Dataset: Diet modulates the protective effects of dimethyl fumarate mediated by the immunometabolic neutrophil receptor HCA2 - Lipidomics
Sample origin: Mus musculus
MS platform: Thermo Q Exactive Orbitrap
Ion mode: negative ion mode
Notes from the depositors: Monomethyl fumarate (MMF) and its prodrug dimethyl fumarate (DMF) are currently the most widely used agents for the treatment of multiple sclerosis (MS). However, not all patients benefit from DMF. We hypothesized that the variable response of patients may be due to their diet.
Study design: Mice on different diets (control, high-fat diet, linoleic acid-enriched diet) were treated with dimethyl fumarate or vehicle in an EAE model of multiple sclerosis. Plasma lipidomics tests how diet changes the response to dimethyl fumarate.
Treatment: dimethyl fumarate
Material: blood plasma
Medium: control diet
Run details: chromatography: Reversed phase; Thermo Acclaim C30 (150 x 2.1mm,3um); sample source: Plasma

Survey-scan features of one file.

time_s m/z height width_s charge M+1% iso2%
230 1199.669 7.0e4 19 1 45 -
230 489.306 6.4e4 14 - - -
230 297.243 6.3e4 19 - - -
230 618.378 6.2e4 12 - - -
230 295.264 5.4e4 14 - - -
230 1132.683 4.6e4 28 - - -
230 1265.979 4.0e4 25 - - -
232 1363.674 5.4e5 23 1 60 22
232 327.232 5.0e5 10 - - -
232 1149.683 3.2e5 23 - - -
232 1887.037 2.9e5 22 1 115 -
232 908.299 2.4e5 10 - - -
232 773.328 2.4e5 10 - - -
232 1431.662 2.3e5 8 1 85 -
232 405.189 1.4e5 27 - - -
232 1219.669 1.4e5 8 - - -
232 748.362 1.3e5 8 - - -
232 1955.019 1.3e5 8 - - -
232 1109.719 9.6e4 8 - - -
232 311.168 7.1e4 33 - - -
232 533.333 6.8e4 8 - - -
232 497.167 4.1e4 22 - - -
234 644.394 1.4e5 6 - - -
234 1353.646 1.1e5 8 - - -
234 1312.672 1.0e5 8 - - -
234 884.339 7.9e4 10 - - -
234 834.295 6.2e4 8 - - -
234 653.337 6.2e4 8 - - -
236 1819.049 6.3e5 22 1 77 47
236 1741.032 2.1e5 16 - - -
236 1241.715 1.9e5 21 1 65 -
236 1285.658 1.7e5 23 1 62 -
236 680.376 1.5e5 25 - - -
236 1743.038 1.5e5 19 - - -
236 1243.671 1.5e5 22 1 119 -
238 558.332 5.9e5 18 1 34 30
238 1105.741 5.2e5 13 1 64 -
238 2342.404 3.8e5 15 1 182 -
238 568.722 3.0e5 13 - - -
238 1915.086 2.9e5 13 - - -
238 585.351 2.8e5 23 1 48 -
238 293.176 2.8e5 28 - - -
238 1176.696 2.8e5 22 1 41 -
238 1203.740 2.7e5 22 1 64 -
238 522.319 2.7e5 10 - - -
238 1673.044 2.5e5 15 1 104 89
238 867.360 2.5e5 22 1 40 -
238 1108.716 2.5e5 16 - - -
238 1272.728 1.8e5 22 - - -
238 1150.687 1.7e5 22 - - -
238 1138.528 1.6e5 16 - - -
238 1175.685 1.5e5 19 - - -
238 2410.384 1.5e5 22 1 171 -
238 1765.076 1.4e5 13 - - -
238 1699.054 1.3e5 13 1 124 -
238 698.319 1.3e5 22 - - -
241 2797.767 6.7e5 10 1 120 -
241 1135.751 5.8e5 10 1 72 -
241 2800.771 5.5e5 10 - - -
241 1081.697 5.2e5 16 1 58 50
241 1031.705 4.3e5 10 - - -
241 1605.057 4.1e5 15 1 92 61
241 509.288 3.8e5 13 - - -
241 1390.723 3.7e5 16 1 52 27
241 1727.101 3.1e5 13 1 62 -
241 2866.747 2.7e5 15 1 97 -
241 1173.727 2.6e5 13 1 68 -
241 2197.401 2.2e5 13 1 95 -
241 816.540 2.1e5 13 - - -
241 1697.086 1.9e5 10 - - -
241 1458.707 1.8e5 22 1 83 -
241 1768.047 1.7e5 19 - - -
241 1659.115 1.4e5 10 - - -
241 299.259 1.1e5 22 - - -
241 414.338 1.0e5 20 - - -
244 1527.035 6.9e5 11 1 112 -
244 1595.021 5.5e5 13 1 94 -
244 1061.678 5.4e5 13 1 47 -
244 303.233 5.2e5 11 - - -
244 1641.102 3.0e5 16 - - -
244 309.279 2.3e5 16 - - -
244 1221.679 2.1e5 16 - - -
244 1709.088 1.6e5 16 - - -
244 1289.667 1.4e5 22 - - -
244 652.323 1.2e5 23 - - -
244 610.371 1.1e5 16 - - -
246 1071.660 6.7e5 15 1 61 -
246 548.297 6.4e5 16 1 31 -
246 537.416 4.3e5 9 - - -
246 1139.648 4.0e5 16 - - -
246 506.325 3.4e5 9 - - -
246 1664.015 3.1e5 15 - - -
246 1217.670 2.9e5 23 - - -
246 1185.728 2.1e5 17 - - -
246 1732.001 1.7e5 15 - - -
246 457.295 1.4e5 7 - - -
250 772.325 6.5e5 10 1 39 -
250 379.158 2.3e5 6 - - -
250 361.163 2.3e5 30 - - -
250 279.233 2.2e5 8 - - -
250 616.285 1.9e5 8 - - -
250 347.220 1.6e5 8 - - -
250 694.309 1.4e5 12 1 25 -
250 563.433 1.3e5 8 - - -
250 748.364 1.2e5 8 - - -
250 762.297 9.5e4 9 - - -
250 1003.336 8.2e4 8 - - -
250 1286.663 7.8e4 6 - - -
250 706.344 7.7e4 8 - - -
251 840.313 4.1e5 12 1 42 -
251 908.302 3.1e5 9 1 32 -
251 684.273 1.5e5 8 - - -
251 1044.277 1.2e5 9 - - -
251 1112.265 8.6e4 8 - - -
251 560.374 8.0e4 6 1 36 -
251 966.261 5.5e4 8 - - -
251 369.301 5.4e4 6 - - -
251 820.249 5.3e4 6 - - -
251 730.355 5.0e4 5 - - -
251 924.276 4.7e4 6 - - -
251 902.285 3.7e4 5 - - -
252 825.110 4.9e5 9 1 48 29
252 797.115 6.6e4 6 - - -
252 441.204 5.1e4 7 - - -
252 815.081 4.6e4 7 1 39 -
252 1088.304 4.4e4 8 - - -
254 655.162 1.2e5 8 1 55 37
254 399.238 6.1e4 8 - - -
254 842.101 3.6e4 8 - - -
256 619.460 7.1e4 8 - - -
256 645.133 4.1e4 8 - - -
258 605.241 2.9e5 8 1 37 -
258 396.219 2.1e5 10 1 30 -
258 627.223 1.4e5 8 1 36 -
258 589.450 1.2e5 10 1 41 -
258 649.205 1.0e5 8 1 46 -
258 492.348 7.3e4 11 1 24 -
258 552.369 6.7e4 10 1 28 -
258 673.229 6.0e4 8 - - -
258 875.534 4.8e4 8 1 65 -
258 754.078 4.0e4 8 - - -
258 741.216 3.7e4 8 - - -
259 859.541 1.2e5 8 1 59 22
259 873.520 6.7e4 8 1 45 -
260 522.323 1.4e5 10 1 36 -
260 535.350 4.2e4 14 - - -
262 650.368 3.3e5 11 1 32 7
262 481.301 2.5e5 9 1 31 4
262 718.356 2.5e5 11 1 31 8
262 786.344 1.5e5 12 1 41 10
262 854.332 1.1e5 12 1 37 9
262 990.307 8.8e4 20 1 45 12
262 491.324 7.7e4 14 1 26 -
262 1058.295 6.0e4 22 1 47 -
262 690.361 4.9e4 11 - - -
262 626.407 3.6e4 12 1 35 -
264 494.363 5.3e5 11 1 28 5
264 554.385 4.6e5 11 1 31 6
264 463.291 1.8e5 9 1 25 -
264 981.134 1.8e5 7 1 62 36
264 297.281 1.5e5 14 1 19 -
264 922.320 1.1e5 12 1 41 8
264 622.373 6.1e4 11 1 30 -
264 532.304 6.1e4 9 - - -
264 485.071 6.0e4 9 - - -
264 971.105 5.1e4 9 1 44 75
264 998.125 5.0e4 11 1 69 -
264 1126.281 5.0e4 19 1 33 -
264 600.292 3.7e4 9 - - -
266 524.338 5.7e4 9 - - -
266 727.137 5.2e4 7 1 50 66
266 313.079 4.9e4 9 - - -
266 754.156 4.5e4 9 1 62 36
266 737.166 3.6e4 7 1 64 -
268 494.328 9.0e4 9 1 26 -
268 1045.677 8.7e4 9 1 63 25
268 565.450 4.4e4 18 1 36 -
268 974.569 3.6e4 9 1 74 -
270 466.333 3.6e5 11 1 25 5
270 776.519 1.2e5 10 1 52 12
270 722.466 6.3e4 12 1 35 -
274 569.305 6.4e4 13 1 33 -
274 670.450 5.0e4 8 1 36 -
274 452.281 5.0e4 8 1 24 -
276 591.466 3.8e5 9 1 36 -
276 423.329 1.6e5 8 1 31 -
276 613.448 1.2e5 9 1 34 -
279 477.306 7.1e5 11 1 28 4
281 655.425 7.1e5 9 1 43 10
281 463.291 3.1e5 11 1 34 -
281 929.584 1.1e5 15 1 61 -
281 1165.690 8.2e4 9 1 83 28
281 545.294 7.0e4 9 1 30 -
281 632.927 4.4e4 31 - - -
281 459.197 4.4e4 9 - - -
281 724.877 4.2e4 31 - - -
281 709.436 4.1e4 9 1 42 -
281 696.465 3.7e4 11 - - -
281 531.279 3.5e4 9 1 37 -
282 1027.665 2.3e5 9 1 63 20
282 520.912 2.2e5 13 1 8 -
282 967.576 2.0e5 9 1 62 48
282 361.165 1.9e5 13 - - -
282 315.043 1.8e5 15 - - -
282 588.900 1.8e5 15 1 13 -
282 293.177 1.8e5 11 1 15 -
282 994.595 1.4e5 9 1 59 18
282 323.221 1.2e5 9 1 19 -
282 931.598 1.2e5 9 1 47 -
282 656.888 1.1e5 19 1 12 -
282 602.916 9.1e4 15 1 13 -
282 534.928 7.8e4 13 - - -
282 340.212 7.5e4 9 - - -
282 378.155 7.4e4 13 - - -
282 457.085 6.8e4 45 1 35 -
282 255.234 6.4e4 7 - - -
282 977.605 5.7e4 9 1 62 -
282 564.938 5.4e4 29 - - -
282 871.578 5.4e4 7 1 58 -
282 683.936 5.3e4 18 - - -
282 670.904 5.2e4 16 - - -
282 578.871 5.1e4 19 - - -
282 615.947 5.0e4 17 - - -
282 475.329 5.0e4 10 - - -
282 799.137 5.0e4 7 - - -
282 510.883 5.0e4 13 - - -
282 751.923 4.7e4 13 - - -
282 669.433 4.7e4 7 - - -
282 1009.374 4.2e4 7 - - -
282 646.860 4.2e4 17 - - -
282 1095.652 3.8e4 11 1 55 -
282 663.161 3.7e4 7 - - -
282 867.125 3.7e4 7 - - -
285 355.159 2.9e5 9 1 19 -
285 452.924 6.2e4 13 - - -
287 528.350 1.5e5 9 1 39 -
287 441.089 1.4e5 34 1 33 -
287 515.331 1.0e5 14 1 31 -
287 281.249 9.0e4 7 1 24 -
287 947.594 5.8e4 13 1 59 -
287 411.208 3.9e4 7 - - -
287 825.153 3.8e4 7 - - -
288 622.412 2.2e5 11 1 37 7
288 562.390 1.7e5 12 1 37 -
288 708.491 1.7e5 8 1 45 -
288 800.360 1.1e5 11 1 38 11
288 349.237 8.7e4 7 1 20 -
288 868.348 8.6e4 11 1 36 -
288 936.335 8.5e4 11 1 39 -
288 1004.323 6.9e4 11 1 36 -
288 366.227 6.4e4 7 1 23 -
288 585.489 4.1e4 7 - - -
288 690.400 3.6e4 11 - - -
290 664.384 1.8e5 11 1 32 8
290 732.372 1.4e5 11 1 29 7
290 311.297 6.6e4 11 1 25 -
290 734.507 5.9e4 9 1 48 -
290 729.182 4.7e4 6 1 67 45
290 1072.310 4.6e4 11 1 41 -
290 440.082 4.6e4 17 - - -
291 701.530 1.1e5 9 1 46 -
291 880.620 9.6e4 10 1 45 16
294 958.573 1.8e5 9 1 60 21
298 760.520 2.7e5 7 1 65 -
298 987.621 1.9e5 10 1 48 -
301 1157.561 7.0e5 9 1 55 26
301 931.618 5.5e5 7 1 46 -
301 1225.547 3.8e5 9 1 71 -
301 491.320 3.7e5 9 1 41 -
301 1441.892 3.2e5 7 - - -
301 465.331 2.2e5 12 - - -
301 659.239 2.1e5 10 - - -
301 727.226 2.0e5 10 1 29 35
301 713.294 1.8e5 10 - - -
301 917.258 1.8e5 10 - - -
301 1361.523 1.7e5 7 1 97 -
301 968.264 1.6e5 10 - - -
301 819.259 1.3e5 10 - - -
301 663.250 1.3e5 9 - - -
301 487.379 1.2e5 12 - - -
301 683.283 1.1e5 12 - - -
301 1077.194 1.1e5 12 - - -
301 751.271 1.1e5 12 - - -
301 985.244 1.0e5 10 - - -
301 685.242 1.0e5 9 - - -
301 588.404 9.7e4 8 - - -
301 1429.510 9.3e4 7 - - -
301 842.556 9.0e4 13 - - -
301 647.271 8.7e4 7 - - -
301 1145.179 8.1e4 12 - - -
301 686.257 7.4e4 12 - - -
301 661.236 7.3e4 10 - - -
301 1091.209 6.9e4 9 - - -
301 985.605 6.6e4 12 - - -
302 523.263 7.1e5 10 1 26 33
302 577.319 7.1e5 10 1 34 -
302 805.243 5.7e5 12 1 36 17
302 873.230 5.0e5 10 1 39 11
302 593.479 3.1e5 14 1 28 -
302 1293.534 2.9e5 9 1 47 -
302 595.263 2.3e5 10 1 32 -
302 832.290 2.2e5 10 1 66 -
302 781.281 1.7e5 10 1 40 -
302 645.306 1.5e5 10 - - -
302 591.251 1.5e5 10 - - -
302 795.213 1.3e5 10 1 41 -
302 648.426 1.3e5 10 - - -
302 900.278 1.3e5 10 - - -
302 822.232 1.2e5 10 - - -
302 849.269 1.2e5 12 - - -
302 931.189 1.2e5 10 - - -
302 799.226 1.2e5 12 - - -
302 863.201 1.1e5 12 - - -
302 1147.534 8.9e4 7 - - -
302 955.234 8.2e4 12 - - -
302 754.245 7.4e4 10 - - -
302 615.295 6.2e4 10 - - -
302 344.004 5.7e4 12 - - -
304 941.217 3.4e5 10 1 39 -
304 1009.206 1.7e5 13 1 56 -
304 731.238 1.1e5 9 - - -
304 887.246 1.1e5 12 - - -
304 1023.221 1.0e5 10 - - -
304 781.471 9.7e4 10 - - -
304 999.176 6.5e4 12 - - -
304 1213.170 5.4e4 13 - - -
304 311.202 4.0e4 12 - - -
306 621.438 9.6e4 13 - - -
306 1053.232 9.0e4 12 - - -
307 551.360 2.4e5 8 1 45 -
307 752.516 2.0e5 9 1 45 -
307 778.531 1.3e5 11 - - -
307 573.342 1.0e5 8 - - -
307 615.461 7.8e4 17 - - -
309 577.375 7.5e4 7 1 40 -
310 440.081 4.7e4 33 - - -
311 862.607 2.1e5 7 1 57 22
311 564.937 6.3e4 34 - - -
311 792.862 4.4e4 34 - - -
313 978.597 3.1e5 9 1 61 17
313 1005.634 1.1e5 7 1 46 -
313 632.926 5.8e4 33 - - -
313 911.571 5.4e4 7 1 58 -
313 550.352 5.0e4 14 - - -
314 722.505 1.3e5 8 1 50 -
314 937.583 6.4e4 7 - - -
314 1029.595 5.8e4 9 - - -
314 578.870 4.4e4 34 - - -
314 748.521 4.0e4 8 - - -
314 405.190 4.0e4 20 - - -
314 457.084 3.9e4 17 - - -
314 580.399 3.8e4 6 1 41 -
314 751.921 3.6e4 24 - - -
316 508.357 6.7e4 13 1 43 -
316 670.903 5.4e4 31 - - -
316 535.308 4.0e4 9 - - -
317 467.321 4.9e5 9 1 35 -
317 591.392 7.9e4 8 - - -
317 887.247 6.5e4 9 - - -
320 547.309 3.4e5 9 1 35 -
320 564.299 1.8e5 8 1 27 -
320 683.284 1.4e5 8 1 24 -
320 751.272 1.3e5 8 1 29 -
320 615.296 1.1e5 11 1 24 -
320 591.335 8.5e4 10 1 36 -
320 819.260 7.1e4 8 1 51 -
320 610.411 6.8e4 11 1 31 -
320 537.280 6.4e4 10 1 34 42
320 550.389 4.8e4 14 1 41 -
320 518.362 4.7e4 8 - - -
320 482.319 4.4e4 8 - - -
320 1023.221 3.7e4 8 - - -
323 492.347 2.6e5 10 1 32 -
323 582.416 1.8e5 11 1 29 9
323 552.369 6.2e4 10 1 26 -
323 608.431 5.6e4 11 1 23 -
323 548.410 5.1e4 11 - - -
323 472.347 4.5e4 10 - - -
323 650.404 4.1e4 9 - - -
324 522.394 2.3e5 13 1 31 -
324 605.408 4.1e4 11 - - -
326 509.331 4.5e4 13 1 47 -
328 698.480 4.7e4 9 1 49 -
329 494.363 3.0e5 10 1 28 5
329 463.323 6.0e4 8 1 27 -
329 480.311 6.0e4 10 - - -
330 864.625 5.9e4 8 1 56 21
333 427.323 7.0e4 10 1 33 -
337 929.521 4.0e4 8 - - -
339 646.859 5.0e4 17 - - -
339 842.559 4.9e4 12 - - -
340 605.407 5.0e5 10 - - -
340 561.324 1.9e5 7 - - -
340 851.630 1.5e5 10 - - -
340 818.558 1.2e5 26 - - -
340 625.429 5.1e4 6 - - -
342 830.524 2.3e5 10 1 50 -
342 556.380 2.2e5 10 - - -
342 923.507 1.9e5 15 1 52 -
342 897.635 7.4e4 7 - - -
